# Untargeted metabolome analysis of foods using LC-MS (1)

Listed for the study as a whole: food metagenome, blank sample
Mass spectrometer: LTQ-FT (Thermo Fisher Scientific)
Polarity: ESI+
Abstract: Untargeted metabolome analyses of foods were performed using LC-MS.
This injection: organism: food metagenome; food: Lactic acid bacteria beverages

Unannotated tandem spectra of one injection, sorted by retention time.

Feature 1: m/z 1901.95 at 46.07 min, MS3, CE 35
strong (>30%): 1727.293 1784.699 1841.148 1862.566 1872.356 1873.747 1876.809 1882.860 1888.140
medium (5-30%): 1736.056 1746.065 1818.483 1824.508 1855.587 1861.593 1864.102 1870.613 1877.817 1878.509 1880.144 1893.619 1897.522

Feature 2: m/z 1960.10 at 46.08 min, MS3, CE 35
strong (>30%): 1850.813 1871.174 1894.912 1914.525 1919.298 1923.324 1929.995 1934.928 1939.100 1941.536 1947.344 1948.477 1953.192
medium (5-30%): 1876.142 1881.689 1899.011 1916.229 1932.399 1945.880 1949.449 1950.177 1951.438

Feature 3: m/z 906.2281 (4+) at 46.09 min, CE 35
strong (>30%): 1094.873
medium (5-30%): 1045.797 1127.227 1927.105
weak (<5%): 341.261 1915.654 1943.386 1966.239 1971.005 1979.255 1982.141 1992.439 1994.973 1995.769

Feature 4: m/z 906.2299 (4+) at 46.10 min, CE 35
strong (>30%): 1094.712
medium (5-30%): 1045.709 1127.183 1977.339 1990.829 1992.804 1998.065
weak (<5%): 341.145 870.502 1095.802 1853.491 1905.402 1939.747 1942.537 1949.091 1955.274 1959.411 1973.317 1983.938 1984.829 1996.442 1999.733

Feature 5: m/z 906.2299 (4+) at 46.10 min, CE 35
strong (>30%): 1094.929
medium (5-30%): 1045.911
weak (<5%): 341.200 870.666 1002.293 1095.904 1127.227 1884.636 1976.506 1982.124 1985.968

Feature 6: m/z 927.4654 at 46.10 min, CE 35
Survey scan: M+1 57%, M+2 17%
strong (>30%): 539.261 649.424 909.483
medium (5-30%): 279.243 389.314 469.251 604.353 621.232 631.644 632.273 652.422 910.341
weak (<5%): 539.869 648.808 746.514

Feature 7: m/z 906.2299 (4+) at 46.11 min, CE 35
strong (>30%): 1095.081
medium (5-30%): 1046.015
weak (<5%): 341.224 1127.406 1929.394 1962.278 1997.084 1998.302 1999.716

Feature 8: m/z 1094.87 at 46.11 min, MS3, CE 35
strong (>30%): 1045.667
medium (5-30%): 706.505 969.282 987.335 996.254 1002.101 1009.267 1011.312 1019.143 1024.758 1036.468 1040.083 1051.683 1057.067 1079.796 1080.496
weak (<5%): 942.967 952.739 981.693 992.807 1015.334 1052.896

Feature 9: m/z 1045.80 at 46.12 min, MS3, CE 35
strong (>30%): 992.396 1002.309 1020.315
medium (5-30%): 725.825 901.989 943.641 971.846 975.928 981.104 995.982 996.621 1009.206
weak (<5%): 549.630 593.653 661.182 688.995 827.497 837.154 841.250 963.084 969.626 1034.176

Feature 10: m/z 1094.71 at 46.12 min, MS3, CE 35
strong (>30%): 1045.624
medium (5-30%): 607.077 706.548 940.377 952.604 982.174 986.900 1002.090 1015.509 1019.112 1024.650 1047.442 1057.161 1074.319 1079.744
weak (<5%): 955.121 969.741 996.054 1012.790 1014.406 1027.987 1046.372

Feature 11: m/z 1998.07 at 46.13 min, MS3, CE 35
strong (>30%): 1971.482 1973.800 1983.672 1990.104 1993.290 1995.184
medium (5-30%): 1828.362 1875.904 1904.870 1911.078 1916.327 1959.325 1961.567 1967.728 1968.638 1972.149 1975.473 1977.203 1980.041 1982.159 1986.726 1991.583

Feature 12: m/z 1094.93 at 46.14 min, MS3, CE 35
strong (>30%): 996.181 1002.143 1019.039 1036.383 1045.524 1046.136 1057.121 1079.666
medium (5-30%): 706.471 847.572 955.447 973.635 976.269 986.738 987.525 1015.838 1024.887 1034.453 1039.909 1055.873 1077.142 1080.507
